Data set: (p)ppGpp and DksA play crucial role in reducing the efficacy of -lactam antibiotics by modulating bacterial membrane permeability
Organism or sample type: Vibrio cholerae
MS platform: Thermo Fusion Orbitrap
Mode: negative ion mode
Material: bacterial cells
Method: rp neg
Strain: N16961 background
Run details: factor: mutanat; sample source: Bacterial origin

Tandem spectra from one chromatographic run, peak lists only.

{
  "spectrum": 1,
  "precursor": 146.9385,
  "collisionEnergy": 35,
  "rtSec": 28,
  "peakList": [[61.9881, 100]]
}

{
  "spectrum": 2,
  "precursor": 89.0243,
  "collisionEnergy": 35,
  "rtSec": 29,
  "peakList": [[89.0243, 100], [89.0267, 21], [81.3198, 21]]
}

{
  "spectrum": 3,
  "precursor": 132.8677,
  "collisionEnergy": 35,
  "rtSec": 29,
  "peakList": [[132.8677, 100], [77.4475, 11], [130.9428, 11], [83.1857, 10], [75.8376, 10], [52.6901, 10], [113.3029, 10], [55.3417, 10], [78.0423, 9], [55.8411, 9]]
}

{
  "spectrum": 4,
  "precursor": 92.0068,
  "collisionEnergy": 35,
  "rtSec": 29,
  "peakList": [[60.3264, 100], [56.2073, 100], [57.9205, 96]]
}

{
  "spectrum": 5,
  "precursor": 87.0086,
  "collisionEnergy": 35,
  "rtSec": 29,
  "peakList": [[54.5151, 100], [69.8665, 93], [78.8595, 92], [65.0864, 85], [51.5929, 82], [61.2086, 78]]
}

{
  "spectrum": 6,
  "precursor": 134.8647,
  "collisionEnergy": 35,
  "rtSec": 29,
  "peakList": [[134.8650, 100], [89.0239, 40], [53.9338, 11]]
}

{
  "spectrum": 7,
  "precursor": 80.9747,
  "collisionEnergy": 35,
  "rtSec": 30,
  "peakList": [[75.3882, 100], [57.4205, 89], [50.0756, 84], [76.9658, 79], [61.5434, 78]]
}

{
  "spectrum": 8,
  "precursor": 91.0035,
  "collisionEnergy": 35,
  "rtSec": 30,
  "peakList": [[78.6357, 100], [77.0155, 92], [82.5725, 91], [53.5932, 90], [55.9038, 87], [85.9784, 86], [80.7747, 84], [81.3726, 79]]
}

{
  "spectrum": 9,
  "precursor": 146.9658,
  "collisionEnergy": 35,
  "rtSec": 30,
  "peakList": [[61.9881, 100]]
}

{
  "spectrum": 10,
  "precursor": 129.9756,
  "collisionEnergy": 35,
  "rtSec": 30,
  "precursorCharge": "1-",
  "peakList": [[61.9881, 100], [120.9572, 3], [123.3283, 3], [74.3213, 3], [59.4797, 3], [81.5441, 3], [116.4001, 3], [120.0379, 3], [77.3553, 3]]
}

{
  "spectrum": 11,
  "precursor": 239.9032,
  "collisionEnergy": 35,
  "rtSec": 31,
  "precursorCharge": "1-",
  "peakList": [[140.1687, 100], [143.0526, 96], [126.9521, 95], [159.0144, 91], [51.0398, 90], [96.1159, 86], [189.9418, 85], [82.9545, 78]]
}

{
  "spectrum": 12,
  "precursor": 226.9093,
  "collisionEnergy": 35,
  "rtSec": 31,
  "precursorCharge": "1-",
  "peakList": [[130.9833, 100], [158.9782, 44], [102.9884, 40], [86.9936, 13], [114.9882, 7], [70.9985, 5], [61.9880, 2], [93.9089, 2]]
}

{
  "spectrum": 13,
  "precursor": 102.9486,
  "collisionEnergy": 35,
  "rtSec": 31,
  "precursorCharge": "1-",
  "peakList": [[88.0814, 100], [90.0599, 85], [74.9932, 80], [66.9755, 77]]
}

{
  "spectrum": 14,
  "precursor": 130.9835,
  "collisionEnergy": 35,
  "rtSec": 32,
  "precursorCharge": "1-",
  "peakList": [[61.9879, 100], [74.9934, 66], [100.9331, 62], [102.9882, 43], [56.0332, 24]]
}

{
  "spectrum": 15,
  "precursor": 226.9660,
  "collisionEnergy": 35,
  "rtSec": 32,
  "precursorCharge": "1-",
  "peakList": [[130.9834, 100], [102.9885, 43], [158.9782, 40], [86.9936, 16], [70.9987, 8], [114.9886, 7], [137.8986, 2]]
}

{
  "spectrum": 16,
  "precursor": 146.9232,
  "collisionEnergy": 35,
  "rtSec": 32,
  "peakList": [[61.9881, 100]]
}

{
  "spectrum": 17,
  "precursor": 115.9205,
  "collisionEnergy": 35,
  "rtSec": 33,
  "peakList": [[99.9253, 100], [115.9203, 59], [81.1510, 32], [54.2652, 26], [71.7686, 24], [56.7320, 23], [52.9818, 23]]
}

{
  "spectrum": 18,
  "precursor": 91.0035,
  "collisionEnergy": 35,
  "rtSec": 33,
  "peakList": [[72.2119, 100], [62.2401, 99], [66.4559, 93], [53.6003, 92], [79.1802, 81], [52.5195, 77]]
}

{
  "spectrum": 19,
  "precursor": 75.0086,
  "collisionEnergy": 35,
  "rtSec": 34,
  "peakList": [[75.0085, 100], [63.4726, 12], [60.7598, 11]]
}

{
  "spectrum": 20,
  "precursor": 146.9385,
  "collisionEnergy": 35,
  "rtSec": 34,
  "peakList": [[61.9881, 100], [144.3148, 13], [64.4514, 11], [60.6953, 11], [50.0268, 11], [133.8566, 10], [130.3256, 10], [137.7982, 10], [70.7424, 9]]
}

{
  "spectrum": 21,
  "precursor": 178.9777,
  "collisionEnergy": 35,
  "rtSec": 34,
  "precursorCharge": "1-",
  "peakList": [[134.9876, 100], [90.9976, 69], [95.0995, 22], [52.9394, 22]]
}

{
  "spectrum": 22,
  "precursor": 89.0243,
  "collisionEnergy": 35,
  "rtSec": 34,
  "peakList": [[89.0242, 100], [63.4112, 19], [75.5566, 18], [57.6034, 18], [77.2029, 15], [64.9393, 15]]
}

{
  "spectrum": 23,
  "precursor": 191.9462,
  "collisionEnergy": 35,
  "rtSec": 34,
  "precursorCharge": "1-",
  "peakList": [[87.1017, 100], [166.0871, 100], [165.2008, 99], [77.9254, 96], [94.8903, 91]]
}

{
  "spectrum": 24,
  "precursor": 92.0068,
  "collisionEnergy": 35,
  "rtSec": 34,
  "peakList": [[80.1689, 100], [82.6437, 98], [56.8452, 96], [53.5447, 85]]
}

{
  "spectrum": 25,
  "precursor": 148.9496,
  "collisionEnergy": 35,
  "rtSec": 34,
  "peakList": [[123.0400, 100], [121.7503, 100], [124.6482, 98], [136.4142, 97], [50.6166, 93], [65.1962, 90], [64.0432, 81], [77.6365, 79]]
}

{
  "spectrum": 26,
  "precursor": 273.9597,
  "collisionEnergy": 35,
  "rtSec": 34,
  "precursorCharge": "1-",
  "peakList": [[173.5437, 100], [190.3047, 30], [136.3357, 29], [98.3301, 26], [65.5288, 25], [58.3261, 25]]
}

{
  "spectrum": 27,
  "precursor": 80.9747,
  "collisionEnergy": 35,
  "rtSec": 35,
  "peakList": [[60.0714, 100], [54.0828, 93], [73.9060, 92], [75.0678, 90], [57.0182, 89], [62.0494, 87], [66.9393, 87], [70.0773, 83], [53.0265, 82], [65.0115, 80]]
}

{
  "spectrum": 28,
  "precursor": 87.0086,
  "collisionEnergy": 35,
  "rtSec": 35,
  "peakList": [[64.6278, 100], [50.1918, 98], [53.6233, 90], [74.0161, 88], [81.7446, 87], [54.1614, 84], [76.0384, 81], [50.9347, 81]]
}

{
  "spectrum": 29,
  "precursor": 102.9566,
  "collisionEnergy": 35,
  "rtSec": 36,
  "peakList": [[74.9616, 100], [102.9563, 11], [61.9602, 4], [51.9846, 3]]
}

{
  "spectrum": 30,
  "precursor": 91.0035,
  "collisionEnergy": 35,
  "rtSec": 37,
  "peakList": [[59.3946, 100], [65.4801, 90], [61.9169, 81], [63.7179, 81], [66.9641, 77]]
}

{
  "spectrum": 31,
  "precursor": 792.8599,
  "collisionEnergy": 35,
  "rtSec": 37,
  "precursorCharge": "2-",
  "peakList": [[92.9278, 100], [268.8008, 75], [94.9248, 59], [266.8036, 51], [560.5908, 32], [558.5941, 31], [270.7980, 28], [210.8422, 26], [208.8452, 24], [326.7586, 23]]
}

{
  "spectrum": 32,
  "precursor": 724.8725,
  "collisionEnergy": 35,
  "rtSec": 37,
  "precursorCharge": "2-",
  "peakList": [[92.9277, 100], [94.9248, 73], [268.8007, 73], [210.8421, 37], [270.7976, 35], [266.8040, 28], [150.8863, 20], [208.8451, 19], [278.8301, 18], [102.9566, 18]]
}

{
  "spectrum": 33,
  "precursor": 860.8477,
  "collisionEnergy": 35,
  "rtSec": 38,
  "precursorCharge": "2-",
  "peakList": [[92.9278, 100], [94.9248, 66], [268.8011, 42], [270.7979, 27], [266.8036, 22], [210.8425, 16], [150.8862, 16], [212.8390, 12], [152.8835, 12], [208.8452, 11]]
}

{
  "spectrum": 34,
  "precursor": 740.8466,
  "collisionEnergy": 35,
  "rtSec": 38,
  "peakList": [[92.9277, 100], [94.9248, 62], [268.8012, 28], [150.8863, 17], [270.7983, 17], [210.8423, 15], [266.8038, 14], [152.8834, 12], [96.9216, 10], [208.8452, 10]]
}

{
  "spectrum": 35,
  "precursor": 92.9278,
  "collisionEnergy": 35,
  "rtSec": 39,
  "peakList": [[92.9277, 100]]
}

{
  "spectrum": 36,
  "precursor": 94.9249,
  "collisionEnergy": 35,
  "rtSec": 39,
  "peakList": [[94.9248, 100]]
}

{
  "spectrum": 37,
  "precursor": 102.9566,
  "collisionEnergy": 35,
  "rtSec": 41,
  "peakList": [[74.9614, 100], [52.2566, 26], [56.0926, 25], [53.7646, 24], [101.0019, 24], [91.6660, 23], [50.4705, 23], [68.7011, 22]]
}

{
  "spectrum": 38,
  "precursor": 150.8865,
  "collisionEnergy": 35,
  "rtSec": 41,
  "peakList": [[92.9278, 100]]
}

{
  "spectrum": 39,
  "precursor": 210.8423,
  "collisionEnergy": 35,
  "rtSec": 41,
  "peakList": [[94.9248, 100], [92.9278, 98]]
}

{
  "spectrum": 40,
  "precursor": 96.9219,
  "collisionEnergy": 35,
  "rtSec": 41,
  "peakList": [[78.9588, 100], [96.9219, 5]]
}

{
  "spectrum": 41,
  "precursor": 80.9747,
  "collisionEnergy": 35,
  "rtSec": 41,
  "peakList": [[80.9745, 100], [73.8257, 63], [51.7148, 60], [61.7718, 49]]
}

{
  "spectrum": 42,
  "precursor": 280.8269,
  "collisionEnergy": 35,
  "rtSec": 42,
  "peakList": [[94.9246, 100], [92.9275, 99], [168.0273, 45], [146.0453, 33], [234.8691, 31], [250.2819, 28], [197.1187, 27], [187.7764, 27], [102.0553, 26], [61.9207, 25]]
}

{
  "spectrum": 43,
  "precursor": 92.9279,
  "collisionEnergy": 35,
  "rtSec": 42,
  "peakList": [[92.9278, 100], [59.3161, 2], [70.5655, 2]]
}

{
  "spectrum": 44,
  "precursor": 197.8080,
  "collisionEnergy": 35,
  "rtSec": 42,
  "peakList": [[162.8389, 100], [160.8419, 37], [197.8078, 33]]
}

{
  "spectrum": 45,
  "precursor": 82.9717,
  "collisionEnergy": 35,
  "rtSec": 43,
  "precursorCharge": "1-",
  "peakList": [[82.9715, 100], [50.5779, 26]]
}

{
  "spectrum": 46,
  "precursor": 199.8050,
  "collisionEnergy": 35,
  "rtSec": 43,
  "peakList": [[162.8389, 100], [164.8359, 91], [199.8048, 44]]
}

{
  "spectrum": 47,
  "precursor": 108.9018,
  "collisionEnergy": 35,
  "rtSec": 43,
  "peakList": [[61.9882, 100], [107.0234, 18], [94.9724, 16], [81.4191, 16], [69.8172, 16], [76.3171, 15]]
}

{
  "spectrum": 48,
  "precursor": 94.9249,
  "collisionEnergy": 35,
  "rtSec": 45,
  "peakList": [[94.9248, 100], [79.9570, 24], [67.9320, 10], [52.7154, 10], [64.4378, 9]]
}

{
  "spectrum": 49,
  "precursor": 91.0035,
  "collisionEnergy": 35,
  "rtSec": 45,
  "peakList": [[81.6446, 100], [83.1256, 98], [74.5567, 92], [76.5639, 91], [61.6417, 90], [73.8517, 88]]
}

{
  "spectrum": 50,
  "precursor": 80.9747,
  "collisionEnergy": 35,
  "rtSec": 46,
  "peakList": [[80.9746, 100], [58.9410, 70], [55.8595, 63], [69.7212, 57], [64.6747, 55], [75.0884, 55]]
}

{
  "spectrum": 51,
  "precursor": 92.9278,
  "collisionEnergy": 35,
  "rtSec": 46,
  "peakList": [[92.9277, 100], [74.7869, 8], [70.9531, 8], [73.5674, 8], [74.7054, 8], [77.3688, 8], [75.5998, 7]]
}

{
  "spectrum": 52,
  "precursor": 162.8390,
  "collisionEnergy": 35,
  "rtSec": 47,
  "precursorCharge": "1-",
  "peakList": [[162.8385, 100], [94.9246, 39], [105.0188, 25], [59.0136, 11], [115.9472, 9]]
}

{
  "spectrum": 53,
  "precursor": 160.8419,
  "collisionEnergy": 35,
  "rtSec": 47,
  "peakList": [[160.8418, 100], [92.9278, 38], [116.0712, 14], [150.0020, 13], [149.9930, 12], [149.9756, 8], [150.0115, 7], [91.9161, 7]]
}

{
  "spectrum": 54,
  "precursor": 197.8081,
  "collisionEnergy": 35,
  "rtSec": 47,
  "peakList": [[162.8389, 100], [160.8419, 37], [197.8078, 31]]
}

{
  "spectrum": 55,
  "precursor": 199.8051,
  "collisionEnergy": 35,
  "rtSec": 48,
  "peakList": [[162.8389, 100], [164.8359, 90], [199.8048, 44]]
}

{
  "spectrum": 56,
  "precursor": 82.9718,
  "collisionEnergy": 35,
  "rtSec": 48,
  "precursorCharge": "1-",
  "peakList": [[54.7160, 100], [52.8756, 98], [76.3638, 97], [64.1007, 94]]
}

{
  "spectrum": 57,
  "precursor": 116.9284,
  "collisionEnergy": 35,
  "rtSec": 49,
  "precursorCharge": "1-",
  "peakList": [[99.9255, 100], [116.9283, 73], [73.0291, 7]]
}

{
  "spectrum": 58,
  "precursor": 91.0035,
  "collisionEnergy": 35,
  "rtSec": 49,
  "peakList": [[85.0527, 100], [82.4355, 90], [70.7804, 87], [75.4245, 86], [52.5814, 81]]
}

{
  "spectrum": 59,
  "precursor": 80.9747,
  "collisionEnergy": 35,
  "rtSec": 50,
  "peakList": [[59.0622, 100], [60.5742, 94], [77.7030, 85]]
}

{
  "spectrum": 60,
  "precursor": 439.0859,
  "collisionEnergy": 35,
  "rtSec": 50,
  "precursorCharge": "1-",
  "peakList": [[96.9693, 100], [78.9588, 25], [96.9598, 21], [96.9219, 8], [439.0859, 3], [171.9460, 3], [94.9246, 2]]
}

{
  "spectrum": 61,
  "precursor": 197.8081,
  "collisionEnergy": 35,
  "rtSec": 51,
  "peakList": [[162.8388, 100], [160.8418, 36], [197.8078, 31]]
}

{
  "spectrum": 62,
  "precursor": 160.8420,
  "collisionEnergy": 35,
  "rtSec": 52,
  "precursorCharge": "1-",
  "peakList": [[160.8416, 100], [92.9275, 14], [119.5313, 9], [124.4523, 8], [82.5952, 8], [87.2952, 8], [117.8998, 8]]
}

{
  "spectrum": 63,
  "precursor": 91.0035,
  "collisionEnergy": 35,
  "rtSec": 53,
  "peakList": [[51.3196, 100], [50.0868, 91], [52.3829, 83], [60.6101, 82]]
}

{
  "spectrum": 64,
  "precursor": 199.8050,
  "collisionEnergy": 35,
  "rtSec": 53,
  "peakList": [[162.8388, 100], [164.8359, 93], [199.8048, 43]]
}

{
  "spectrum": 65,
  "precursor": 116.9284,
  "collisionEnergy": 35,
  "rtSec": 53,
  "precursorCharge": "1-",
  "peakList": [[99.9255, 100], [116.9282, 73], [73.0291, 6]]
}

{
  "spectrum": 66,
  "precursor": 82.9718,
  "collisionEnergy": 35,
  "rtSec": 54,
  "peakList": [[69.3872, 100], [62.9425, 88], [51.5129, 87]]
}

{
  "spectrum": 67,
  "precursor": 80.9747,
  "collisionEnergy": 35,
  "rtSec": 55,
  "peakList": [[68.5118, 100], [53.0593, 98], [75.8751, 89], [51.0487, 82]]
}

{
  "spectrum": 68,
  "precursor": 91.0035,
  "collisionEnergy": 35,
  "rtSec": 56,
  "peakList": [[65.6247, 100], [87.4042, 89], [50.0669, 79], [52.6919, 73], [66.4091, 72]]
}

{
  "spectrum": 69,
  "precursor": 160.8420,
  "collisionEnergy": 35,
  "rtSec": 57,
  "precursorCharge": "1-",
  "peakList": [[160.8419, 100], [92.9274, 15], [61.9882, 12], [111.1332, 10], [52.0386, 10], [72.9491, 9], [138.8810, 9], [100.0677, 8], [125.1242, 8], [158.9814, 8]]
}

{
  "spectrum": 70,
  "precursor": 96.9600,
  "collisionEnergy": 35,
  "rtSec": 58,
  "peakList": [[78.9588, 100], [96.9598, 32], [79.9571, 19]]
}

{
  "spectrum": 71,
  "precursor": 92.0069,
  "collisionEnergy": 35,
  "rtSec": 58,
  "peakList": [[58.8742, 100], [55.7712, 100], [54.6887, 99], [52.7644, 97], [52.2300, 91], [57.1901, 86], [78.1045, 86]]
}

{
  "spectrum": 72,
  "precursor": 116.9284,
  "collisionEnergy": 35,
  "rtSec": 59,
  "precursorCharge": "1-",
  "peakList": [[99.9255, 100], [116.9282, 80], [73.0291, 7]]
}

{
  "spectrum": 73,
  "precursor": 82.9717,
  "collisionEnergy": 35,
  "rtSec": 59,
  "peakList": [[78.2597, 100], [63.4519, 100], [70.3659, 99], [68.2992, 94]]
}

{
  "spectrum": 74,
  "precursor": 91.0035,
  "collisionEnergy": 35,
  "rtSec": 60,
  "peakList": [[76.8388, 100], [61.8105, 98], [52.4475, 97], [63.0332, 92], [57.8859, 81]]
}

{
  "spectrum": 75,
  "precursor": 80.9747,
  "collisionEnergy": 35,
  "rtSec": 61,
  "peakList": [[58.8394, 100], [73.2129, 85], [51.0891, 80], [54.2010, 74]]
}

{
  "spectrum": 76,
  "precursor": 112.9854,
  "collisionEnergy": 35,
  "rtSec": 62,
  "peakList": [[68.9955, 100]]
}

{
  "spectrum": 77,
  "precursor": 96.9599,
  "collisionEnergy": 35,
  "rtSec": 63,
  "peakList": [[78.9588, 100], [96.9598, 44], [79.9571, 24]]
}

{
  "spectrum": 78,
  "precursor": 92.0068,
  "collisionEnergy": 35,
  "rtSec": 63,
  "peakList": [[63.5385, 100], [89.4296, 97], [80.2424, 97], [50.0038, 94], [89.1622, 86]]
}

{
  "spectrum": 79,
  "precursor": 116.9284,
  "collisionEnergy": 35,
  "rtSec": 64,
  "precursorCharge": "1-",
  "peakList": [[99.9255, 100], [116.9282, 70], [73.0291, 4]]
}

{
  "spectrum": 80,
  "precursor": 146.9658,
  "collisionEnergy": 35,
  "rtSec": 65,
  "peakList": [[61.9881, 100]]
}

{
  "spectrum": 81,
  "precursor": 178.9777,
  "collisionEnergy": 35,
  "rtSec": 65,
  "peakList": [[90.9978, 100], [134.9876, 84], [149.9993, 19], [150.0123, 17], [150.0059, 17], [178.9774, 16], [128.0653, 12], [79.9305, 12], [90.0156, 11], [92.8665, 11]]
}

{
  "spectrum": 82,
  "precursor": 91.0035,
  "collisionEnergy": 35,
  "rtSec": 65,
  "peakList": [[52.3431, 100], [69.4755, 91], [79.6114, 88], [87.6670, 87], [67.0781, 84], [64.3388, 78], [67.3059, 76], [69.5721, 76], [69.5276, 75], [71.8888, 74]]
}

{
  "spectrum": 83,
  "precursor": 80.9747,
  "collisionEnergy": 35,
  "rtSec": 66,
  "peakList": [[58.4563, 100], [59.1405, 95], [61.3158, 85]]
}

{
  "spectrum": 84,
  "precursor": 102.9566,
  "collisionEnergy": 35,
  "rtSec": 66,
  "peakList": [[66.8884, 100], [64.2289, 87], [52.0143, 81], [63.2273, 77], [61.5299, 74]]
}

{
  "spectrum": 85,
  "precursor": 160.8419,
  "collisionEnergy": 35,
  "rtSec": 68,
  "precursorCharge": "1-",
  "peakList": [[160.8421, 100], [104.9858, 21], [153.9013, 18], [81.9017, 17], [55.0530, 16], [149.8722, 14]]
}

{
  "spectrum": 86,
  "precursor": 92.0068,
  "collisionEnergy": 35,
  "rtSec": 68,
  "peakList": [[85.6182, 100], [85.8217, 96], [52.0720, 94], [88.2183, 91], [68.2826, 88]]
}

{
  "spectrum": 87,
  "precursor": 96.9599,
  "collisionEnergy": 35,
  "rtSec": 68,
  "peakList": [[78.9588, 100], [96.9598, 56], [79.9571, 27]]
}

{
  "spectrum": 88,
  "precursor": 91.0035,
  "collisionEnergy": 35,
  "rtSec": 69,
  "peakList": [[51.4108, 100], [61.6736, 94], [60.6318, 83], [82.6807, 83], [65.2321, 79], [84.9038, 78], [58.1681, 78], [78.9819, 78], [69.6832, 77], [76.4537, 75]]
}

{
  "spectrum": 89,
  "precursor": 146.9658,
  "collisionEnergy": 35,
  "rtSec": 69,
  "peakList": [[61.9881, 100]]
}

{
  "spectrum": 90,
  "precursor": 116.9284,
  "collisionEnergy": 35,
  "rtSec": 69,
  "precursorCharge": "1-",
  "peakList": [[99.9255, 100], [116.9282, 76], [73.0290, 6]]
}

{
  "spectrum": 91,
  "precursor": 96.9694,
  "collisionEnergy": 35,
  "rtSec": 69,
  "peakList": [[78.9588, 100], [79.9571, 29]]
}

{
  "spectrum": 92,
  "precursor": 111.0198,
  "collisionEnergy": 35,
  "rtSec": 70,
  "peakList": [[111.0197, 100], [62.7480, 3]]
}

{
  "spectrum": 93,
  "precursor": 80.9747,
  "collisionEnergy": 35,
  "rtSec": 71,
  "peakList": [[51.9466, 100], [72.6725, 90], [72.9201, 89], [75.4963, 89]]
}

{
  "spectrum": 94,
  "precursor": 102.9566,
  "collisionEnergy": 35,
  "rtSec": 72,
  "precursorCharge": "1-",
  "peakList": [[64.1983, 100], [61.3614, 96], [77.9241, 95], [50.5013, 88]]
}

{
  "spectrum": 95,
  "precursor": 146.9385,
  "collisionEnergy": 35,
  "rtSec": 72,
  "peakList": [[61.9881, 100], [111.0194, 3]]
}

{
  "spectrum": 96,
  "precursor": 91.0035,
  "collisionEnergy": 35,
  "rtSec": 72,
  "peakList": [[65.6399, 100], [69.5939, 96], [52.2610, 95], [55.2839, 95], [87.7045, 95], [52.5931, 94], [60.1839, 91], [67.9210, 90], [74.5238, 87]]
}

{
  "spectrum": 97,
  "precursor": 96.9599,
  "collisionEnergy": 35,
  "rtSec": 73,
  "peakList": [[78.9588, 100], [96.9598, 66], [79.9571, 37]]
}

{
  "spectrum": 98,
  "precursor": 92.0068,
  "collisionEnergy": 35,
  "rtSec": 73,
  "peakList": [[63.2488, 100], [58.7302, 93], [82.3656, 90], [65.0892, 88], [84.0401, 86], [51.4565, 85]]
}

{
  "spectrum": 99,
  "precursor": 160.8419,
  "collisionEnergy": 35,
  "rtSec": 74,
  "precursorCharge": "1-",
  "peakList": [[160.8416, 100], [70.3149, 23], [135.2081, 22], [72.1981, 21], [82.4151, 21], [134.8858, 21], [74.3036, 20]]
}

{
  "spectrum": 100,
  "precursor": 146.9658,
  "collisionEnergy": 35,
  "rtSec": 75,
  "peakList": [[61.9881, 100], [89.0240, 3]]
}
